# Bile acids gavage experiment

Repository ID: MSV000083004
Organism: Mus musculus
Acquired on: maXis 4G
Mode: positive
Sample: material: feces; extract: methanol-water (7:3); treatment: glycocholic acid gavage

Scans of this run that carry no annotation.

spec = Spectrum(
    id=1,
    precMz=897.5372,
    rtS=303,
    ions=[(177.054, 3), (353.248, 3), (355.260, 66), (356.264, 22), (357.274, 3), (361.283, 6), (371.254, 5), (373.271, 100), (374.275, 31), (375.278, 4), (379.295, 14), (380.305, 6), (389.269, 3), (391.289, 8)]
)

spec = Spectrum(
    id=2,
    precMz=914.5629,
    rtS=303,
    ions=[(161.130, 5), (197.128, 5), (208.138, 5), (262.151, 5), (277.215, 6), (353.242, 5), (355.263, 40), (356.267, 7), (361.281, 10), (373.273, 100), (374.273, 24), (375.281, 6), (376.277, 5), (379.295, 29), (380.305, 5), (389.274, 10), (391.285, 32), (408.307, 46), (409.303, 13), (411.246, 8), (413.256, 7), (426.326, 15), (427.264, 5), (431.271, 11), (441.336, 5), (451.340, 5), (504.321, 6), (506.278, 14)]
)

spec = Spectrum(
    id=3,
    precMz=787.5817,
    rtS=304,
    ions=[(344.251, 7), (355.252, 3), (361.283, 58), (362.290, 14), (365.310, 4), (379.292, 100), (380.294, 25)]
)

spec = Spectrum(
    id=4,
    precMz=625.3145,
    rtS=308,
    ions=[(86.100, 9), (110.074, 4), (116.072, 8), (147.050, 4), (177.049, 5), (180.103, 6), (181.097, 4), (182.115, 3), (208.072, 5), (256.096, 29), (257.098, 3), (274.926, 4), (275.175, 3), (288.932, 6), (325.106, 5), (331.953, 4), (369.190, 5), (382.218, 3), (397.172, 5), (413.980, 3), (475.995, 3), (477.989, 10), (500.218, 4), (540.007, 14), (558.017, 12), (584.782, 3), (622.026, 100), (623.030, 31)]
)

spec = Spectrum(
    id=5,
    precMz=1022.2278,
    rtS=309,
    ions=[(355.260, 14), (356.260, 4), (373.272, 50), (374.275, 13), (375.282, 3), (391.282, 100), (392.285, 27), (393.286, 5), (817.583, 45), (818.586, 27), (819.583, 10)]
)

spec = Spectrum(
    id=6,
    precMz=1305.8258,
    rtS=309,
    ions=[(355.260, 18), (356.260, 17), (371.270, 4), (373.272, 100), (374.278, 44), (375.288, 5), (391.281, 49), (392.286, 10), (426.318, 4), (447.308, 4), (453.230, 5), (487.232, 7), (487.292, 5), (488.249, 4), (506.263, 5), (781.564, 4), (799.572, 31), (800.588, 13), (817.575, 18), (818.584, 10), (840.559, 4), (879.515, 4), (880.513, 4), (897.443, 5), (897.533, 18), (898.549, 11), (899.560, 6), (1000.070, 4)]
)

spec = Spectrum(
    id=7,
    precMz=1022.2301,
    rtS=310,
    ions=[(355.260, 9), (373.271, 48), (374.274, 12), (391.281, 100), (392.285, 26), (393.288, 5), (817.581, 53), (818.582, 30), (819.585, 8)]
)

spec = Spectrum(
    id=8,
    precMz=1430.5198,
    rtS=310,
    ions=[(355.268, 4), (391.284, 13), (392.279, 5), (426.321, 3), (817.583, 100), (818.591, 54), (819.591, 17), (820.597, 4), (839.566, 3)]
)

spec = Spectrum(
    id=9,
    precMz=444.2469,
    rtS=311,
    ions=[(80.044, 4), (94.070, 4), (109.064, 4), (109.101, 4), (118.087, 6), (120.080, 3), (122.060, 20), (123.065, 6), (127.032, 3), (133.101, 4), (138.092, 100), (139.093, 10), (140.105, 11), (145.101, 4), (147.078, 4), (147.115, 7), (150.126, 4), (159.077, 4), (172.135, 4), (179.148, 5), (187.148, 5), (191.140, 4), (207.146, 11), (228.047, 7), (235.152, 5), (247.100, 4), (247.155, 3), (251.175, 36)]
)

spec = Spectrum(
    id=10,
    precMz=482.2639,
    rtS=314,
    ions=[(86.099, 6), (95.087, 6), (105.069, 7), (115.054, 5), (124.109, 5), (131.074, 6), (132.087, 12), (133.098, 7), (147.120, 6), (149.096, 5), (158.095, 51), (160.077, 14), (166.089, 7), (169.131, 14), (171.115, 5), (176.106, 100), (177.109, 21), (179.102, 6), (188.143, 36), (203.117, 9), (225.097, 6), (237.164, 5), (243.177, 6), (245.159, 15), (279.169, 7), (289.188, 34), (290.195, 10), (335.243, 7)]
)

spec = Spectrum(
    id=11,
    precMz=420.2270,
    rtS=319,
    ions=[(119.084, 10), (121.106, 9), (128.075, 7), (130.063, 33), (131.077, 9), (133.089, 8), (137.056, 6), (140.105, 6), (146.059, 7), (153.045, 7), (164.070, 8), (166.085, 29), (180.106, 8), (185.130, 8), (198.017, 6), (200.155, 6), (222.114, 9), (229.191, 7), (251.052, 6), (277.127, 12), (280.119, 8), (290.214, 7), (294.130, 8), (295.140, 100), (296.141, 22), (339.228, 6), (341.223, 6), (346.107, 6)]
)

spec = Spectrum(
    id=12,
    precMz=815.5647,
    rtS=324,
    ions=[(97.034, 4), (162.135, 3), (180.098, 7), (187.145, 4), (189.134, 3), (213.124, 3), (217.058, 3), (245.151, 5), (247.101, 3), (303.168, 4), (313.205, 5), (336.229, 4), (343.261, 6), (353.248, 22), (355.260, 100), (356.269, 20), (371.255, 9), (373.273, 90), (374.276, 29), (375.284, 7), (389.266, 33), (390.271, 4), (391.285, 7), (407.273, 15), (408.250, 4), (409.211, 4), (409.256, 5), (504.172, 15)]
)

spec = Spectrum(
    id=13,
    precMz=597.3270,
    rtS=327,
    ions=[(124.077, 4), (142.937, 4), (180.101, 100), (181.104, 16), (210.090, 27), (211.091, 4), (228.101, 7), (238.085, 53), (239.087, 13), (256.098, 8), (305.186, 5), (323.171, 16), (324.170, 5), (351.174, 9)]
)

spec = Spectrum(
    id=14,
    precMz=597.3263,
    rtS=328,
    ions=[(137.134, 4), (142.937, 5), (164.009, 3), (177.056, 4), (180.103, 59), (181.105, 20), (208.065, 5), (210.090, 48), (211.090, 8), (228.103, 8), (229.154, 13), (238.085, 100), (239.091, 14), (256.094, 27), (303.161, 5), (309.260, 3), (323.176, 24), (324.173, 5), (337.097, 5), (351.174, 11), (369.177, 4), (370.175, 4), (409.103, 3), (437.257, 3), (462.263, 7), (516.375, 3), (533.345, 4), (579.319, 4)]
)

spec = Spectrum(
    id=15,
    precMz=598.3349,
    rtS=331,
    ions=[(127.022, 8), (142.939, 15), (146.059, 88), (147.061, 12), (162.027, 8), (162.053, 100), (177.047, 13), (180.103, 12), (190.051, 63), (191.055, 8), (208.063, 47), (210.089, 14), (227.136, 8), (238.087, 31), (266.176, 12), (277.153, 8), (281.031, 7), (283.099, 9), (285.135, 7), (310.228, 8), (323.178, 9), (337.247, 8), (355.266, 10), (394.205, 11), (400.305, 8), (462.266, 10), (483.211, 7), (596.335, 7)]
)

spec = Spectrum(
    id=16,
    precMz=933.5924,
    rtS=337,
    ions=[(313.152, 19), (314.160, 3), (315.169, 5), (325.155, 9), (327.166, 4), (328.183, 3), (615.311, 20), (616.315, 12), (617.250, 3), (617.327, 100), (618.336, 38), (619.340, 8)]
)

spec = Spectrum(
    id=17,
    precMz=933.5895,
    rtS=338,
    ions=[(313.149, 23), (314.157, 3), (315.168, 8), (325.147, 9), (327.164, 8), (615.313, 50), (616.321, 15), (617.251, 4), (617.328, 100), (618.333, 31), (619.338, 17), (620.343, 7)]
)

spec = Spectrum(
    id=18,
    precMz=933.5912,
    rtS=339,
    ions=[(208.057, 6), (313.154, 19), (314.151, 4), (315.167, 4), (325.152, 8), (326.157, 3), (327.163, 5), (357.279, 3), (443.286, 3), (598.348, 3), (615.224, 3), (615.316, 68), (616.313, 25), (617.331, 100), (618.330, 31), (619.280, 4), (619.348, 26), (620.340, 8)]
)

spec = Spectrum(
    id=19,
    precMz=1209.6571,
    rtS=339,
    ions=[(206.047, 3), (208.058, 4), (313.151, 5), (615.311, 100), (616.319, 49), (617.329, 81), (618.333, 28), (619.338, 13)]
)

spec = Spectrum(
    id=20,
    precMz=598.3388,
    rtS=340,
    ions=[(162.055, 21), (180.101, 100), (181.105, 16), (190.049, 11), (208.060, 13), (303.169, 13), (304.172, 5)]
)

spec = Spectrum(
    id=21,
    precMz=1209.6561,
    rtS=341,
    ions=[(180.101, 5), (208.054, 4), (209.054, 7), (236.125, 5), (246.139, 4), (303.171, 6), (304.166, 4), (313.155, 7), (355.259, 7), (382.202, 4), (407.266, 4), (413.266, 4), (465.277, 4), (468.234, 4), (579.281, 3), (595.323, 6), (598.340, 5), (607.366, 4), (615.314, 100), (616.312, 43), (617.328, 51), (618.328, 20), (619.346, 11), (620.312, 5), (620.353, 8), (667.231, 3), (1142.069, 4)]
)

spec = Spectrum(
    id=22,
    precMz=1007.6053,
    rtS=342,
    ions=[(116.075, 9), (129.103, 6), (208.060, 62), (217.110, 6), (303.167, 9), (313.147, 35), (315.169, 10), (325.141, 9), (355.256, 6), (373.295, 6), (403.263, 8), (413.256, 7), (462.256, 7), (520.264, 6), (547.324, 6), (567.284, 6), (578.318, 8), (598.352, 9), (599.337, 19), (615.314, 90), (616.315, 60), (617.237, 7), (617.325, 100), (618.261, 7), (618.325, 54), (619.344, 24), (620.318, 29), (621.335, 7)]
)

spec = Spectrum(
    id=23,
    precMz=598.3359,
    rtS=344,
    ions=[(146.063, 3), (161.131, 3), (162.055, 100), (163.059, 7), (180.101, 74), (181.106, 11), (190.049, 43), (191.053, 6), (208.059, 47), (209.062, 4), (303.170, 8), (355.263, 9)]
)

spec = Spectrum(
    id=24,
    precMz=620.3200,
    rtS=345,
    ions=[(135.072, 5), (177.128, 5), (202.082, 19), (213.163, 8), (230.041, 100), (231.044, 5), (279.232, 5), (289.935, 6), (313.153, 12), (314.160, 6), (315.169, 14), (316.160, 8), (325.151, 14), (327.163, 5), (333.950, 6), (349.957, 5), (393.966, 6), (413.971, 7), (415.963, 8), (455.984, 13), (457.969, 5), (477.987, 16), (540.002, 52), (541.008, 10), (558.013, 10), (559.008, 6), (575.326, 6), (620.314, 26)]
)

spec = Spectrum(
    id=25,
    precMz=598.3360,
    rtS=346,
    ions=[(159.118, 4), (162.055, 100), (163.058, 14), (180.101, 23), (181.104, 4), (190.049, 45), (191.054, 6), (208.060, 36), (209.062, 3), (355.261, 4)]
)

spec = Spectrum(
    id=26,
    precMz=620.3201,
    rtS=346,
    ions=[(86.097, 4), (127.077, 4), (137.098, 6), (148.073, 4), (202.082, 12), (215.179, 4), (230.041, 100), (231.050, 10), (279.237, 6), (294.209, 4), (313.166, 4), (315.165, 10), (323.147, 4), (327.177, 6), (331.948, 5), (351.959, 6), (368.155, 4), (393.967, 15), (413.977, 6), (415.973, 8), (455.990, 8), (475.989, 8), (477.981, 28), (540.007, 37), (541.010, 7), (558.015, 8), (617.360, 4), (620.313, 40)]
)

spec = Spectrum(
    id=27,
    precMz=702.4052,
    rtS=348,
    ions=[(116.075, 3), (147.045, 5), (184.075, 9), (199.183, 4), (215.136, 5), (229.151, 6), (287.174, 7), (333.178, 100), (334.181, 26), (371.117, 3), (389.200, 3), (392.248, 3), (446.263, 5), (474.257, 21), (476.271, 3), (587.298, 4), (588.347, 4)]
)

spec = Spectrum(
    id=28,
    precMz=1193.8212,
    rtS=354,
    ions=[(413.265, 100), (414.268, 26), (415.270, 4), (803.540, 55), (804.542, 27), (805.545, 8)]
)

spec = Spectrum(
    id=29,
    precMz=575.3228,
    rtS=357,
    ions=[(116.070, 7), (123.122, 3), (124.110, 8), (131.085, 4), (132.100, 4), (144.100, 3), (158.097, 10), (159.094, 4), (172.117, 8), (173.119, 3), (181.923, 3), (187.082, 3), (188.153, 3), (197.123, 3), (206.105, 9), (218.124, 3), (229.154, 17), (239.147, 4), (271.178, 100), (272.180, 13), (273.189, 4), (278.139, 4), (299.174, 34), (300.175, 7), (319.183, 13), (320.182, 7), (347.177, 13), (412.249, 5)]
)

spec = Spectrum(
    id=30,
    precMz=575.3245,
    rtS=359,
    ions=[(116.072, 5), (124.107, 4), (130.067, 5), (158.095, 8), (172.114, 14), (203.115, 5), (206.101, 4), (229.157, 5), (243.179, 4), (271.177, 100), (272.181, 21), (276.140, 4), (299.174, 32), (300.174, 8), (301.177, 5), (319.183, 18), (320.185, 7), (347.189, 4), (412.259, 5), (413.266, 3)]
)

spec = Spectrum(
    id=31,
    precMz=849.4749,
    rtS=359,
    ions=[(119.086, 5), (142.026, 3), (229.154, 4), (315.169, 5), (411.243, 7), (413.265, 5), (415.205, 11), (428.250, 3), (437.190, 100), (438.196, 19), (480.248, 22), (481.255, 6), (482.253, 3), (734.418, 10), (807.992, 5)]
)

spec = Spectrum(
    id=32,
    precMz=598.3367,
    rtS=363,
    ions=[(146.059, 10), (162.055, 100), (163.058, 11), (190.048, 56), (191.051, 6), (208.059, 80), (209.062, 10), (213.164, 3), (245.154, 4), (247.167, 3), (355.261, 49), (356.264, 12)]
)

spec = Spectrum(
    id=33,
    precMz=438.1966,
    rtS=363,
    ions=[(83.089, 9), (93.071, 9), (95.087, 7), (107.008, 7), (107.090, 7), (126.023, 9), (133.100, 7), (147.044, 9), (147.083, 7), (149.094, 19), (152.075, 9), (164.151, 8), (173.154, 7), (179.036, 7), (189.158, 7), (193.162, 7), (204.076, 7), (243.227, 12), (259.092, 6), (269.230, 7), (299.254, 33), (300.258, 7), (303.118, 11), (304.125, 11), (328.111, 7), (382.145, 7), (394.228, 10), (438.191, 100)]
)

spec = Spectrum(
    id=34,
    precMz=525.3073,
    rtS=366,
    ions=[(109.081, 4), (131.086, 7), (136.047, 4), (137.062, 4), (147.079, 5), (147.114, 5), (158.062, 5), (184.076, 100), (185.077, 17), (186.081, 4), (191.104, 4), (193.077, 5), (213.060, 4), (213.167, 4), (223.076, 6), (229.160, 8), (235.128, 4), (255.175, 4), (269.163, 27), (270.168, 4), (273.152, 4), (297.161, 16), (297.253, 4), (381.316, 4), (399.296, 4), (486.316, 4), (507.316, 5), (523.278, 4)]
)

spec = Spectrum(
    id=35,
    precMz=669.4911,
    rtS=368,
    ions=[(95.087, 2), (111.122, 1), (129.071, 2), (129.103, 1), (130.080, 2), (135.002, 2), (167.113, 3), (182.049, 2), (189.111, 2), (219.214, 2), (226.099, 2), (275.155, 2), (278.194, 2), (280.242, 2), (295.115, 2), (298.159, 2), (300.285, 2), (303.117, 2), (307.199, 3), (311.210, 2), (339.142, 2), (379.192, 2), (400.310, 2), (425.267, 2), (452.278, 2), (622.015, 4), (667.439, 2), (669.488, 100)]
)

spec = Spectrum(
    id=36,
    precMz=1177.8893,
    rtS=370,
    ions=[(357.278, 88), (358.282, 22), (359.284, 3), (375.288, 45), (376.291, 11), (393.298, 6), (767.584, 10), (768.586, 5), (785.594, 100), (786.596, 53), (787.600, 15)]
)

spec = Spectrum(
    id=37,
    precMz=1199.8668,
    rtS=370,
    ions=[(410.326, 3), (415.281, 87), (416.284, 22), (417.289, 3), (433.290, 15), (434.296, 5), (807.575, 100), (808.579, 52), (809.580, 15)]
)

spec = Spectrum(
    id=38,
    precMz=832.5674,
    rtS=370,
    ions=[(216.062, 4), (268.265, 4), (299.256, 60), (300.261, 10), (379.223, 6), (422.264, 26), (423.268, 6), (437.193, 5), (440.274, 100), (441.279, 18), (442.278, 4)]
)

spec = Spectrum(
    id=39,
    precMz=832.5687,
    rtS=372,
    ions=[(216.063, 5), (268.265, 4), (299.257, 65), (300.260, 12), (379.224, 5), (422.265, 29), (423.267, 7), (440.276, 100), (441.281, 24), (442.280, 3)]
)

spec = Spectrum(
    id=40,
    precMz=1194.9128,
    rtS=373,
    ions=[(357.277, 21), (358.280, 5), (375.288, 12), (376.287, 4), (410.325, 49), (411.327, 11), (412.333, 3), (415.280, 100), (416.284, 8), (433.289, 19), (785.592, 35), (786.596, 19), (787.596, 6), (807.575, 83), (808.579, 10)]
)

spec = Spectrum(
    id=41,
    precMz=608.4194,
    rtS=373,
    ions=[(99.042, 4), (115.070, 3), (137.059, 3), (147.123, 4), (162.138, 4), (177.123, 4), (181.167, 4), (193.144, 4), (195.132, 7), (217.189, 3), (261.204, 4), (301.215, 5), (321.250, 4), (337.271, 4), (349.240, 4), (357.276, 100), (358.284, 23), (359.286, 3), (360.257, 4), (385.239, 4), (431.236, 3), (449.261, 6), (451.230, 4), (467.264, 13), (561.229, 3), (599.420, 6), (605.340, 4), (606.356, 3)]
)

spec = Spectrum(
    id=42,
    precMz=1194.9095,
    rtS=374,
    ions=[(357.275, 11), (375.288, 9), (408.309, 25), (409.304, 4), (410.325, 25), (411.329, 9), (413.264, 100), (414.267, 19), (415.279, 92), (416.285, 8), (433.288, 17), (785.590, 18), (786.594, 13), (805.560, 10), (807.573, 60), (808.576, 12)]
)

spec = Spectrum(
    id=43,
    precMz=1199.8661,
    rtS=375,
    ions=[(413.264, 84), (414.267, 23), (415.278, 100), (416.284, 25), (433.288, 17), (434.298, 5), (805.556, 9), (806.572, 5), (807.573, 56), (808.577, 39), (809.570, 8)]
)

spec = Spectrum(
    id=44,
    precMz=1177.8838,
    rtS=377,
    ions=[(357.277, 100), (358.282, 20), (359.284, 3), (373.266, 5), (375.287, 39), (376.294, 7), (393.303, 5), (767.580, 3), (768.582, 4), (783.574, 10), (784.579, 3), (785.588, 29), (786.601, 16), (787.611, 5)]
)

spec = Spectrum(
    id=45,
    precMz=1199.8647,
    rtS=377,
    ions=[(357.281, 4), (375.291, 3), (393.248, 3), (408.313, 4), (413.209, 6), (413.264, 100), (414.267, 15), (415.279, 50), (416.285, 18), (417.282, 4), (419.190, 3), (433.303, 7), (434.282, 4), (542.320, 4), (553.298, 4), (805.553, 16), (806.553, 7), (807.457, 5), (807.574, 46), (808.582, 19), (809.584, 5), (812.437, 4)]
)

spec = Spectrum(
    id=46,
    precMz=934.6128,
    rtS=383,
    ions=[(104.107, 11), (192.071, 5), (483.245, 10), (520.338, 7), (542.319, 100), (543.323, 25), (544.328, 5)]
)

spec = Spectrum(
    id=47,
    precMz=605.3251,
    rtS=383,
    ions=[(98.986, 3), (104.108, 5), (140.071, 3), (184.072, 3), (214.047, 100), (215.048, 24), (413.262, 35), (414.265, 12), (431.278, 6), (605.326, 27)]
)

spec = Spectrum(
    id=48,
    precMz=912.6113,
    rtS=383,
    ions=[(104.108, 23), (184.072, 12), (192.065, 3), (483.249, 18), (484.254, 6), (502.321, 5), (503.336, 3), (520.337, 97), (521.336, 37), (524.341, 3), (541.244, 4), (542.252, 4), (542.318, 100), (543.322, 44), (544.317, 8)]
)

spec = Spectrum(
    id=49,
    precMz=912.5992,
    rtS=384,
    ions=[(104.108, 18), (136.078, 3), (151.124, 3), (181.091, 4), (184.072, 11), (224.059, 4), (438.296, 5), (483.241, 20), (520.340, 42), (521.339, 12), (542.247, 4), (542.320, 100), (543.325, 30), (544.331, 4), (545.339, 5), (604.330, 4)]
)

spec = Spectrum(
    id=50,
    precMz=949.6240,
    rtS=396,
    ions=[(104.106, 24), (131.064, 4), (184.073, 7), (187.144, 4), (189.123, 4), (249.135, 4), (275.190, 4), (331.118, 5), (354.097, 5), (415.983, 4), (416.264, 4), (458.310, 4), (459.244, 6), (496.338, 52), (497.342, 18), (518.179, 4), (518.251, 5), (518.319, 100), (519.329, 14), (579.347, 4), (683.437, 4), (695.537, 5)]
)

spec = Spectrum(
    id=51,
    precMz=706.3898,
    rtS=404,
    ions=[(90.054, 3), (184.073, 100), (185.079, 12), (214.141, 3), (217.107, 4), (261.137, 3), (293.209, 4), (351.248, 6), (706.385, 12)]
)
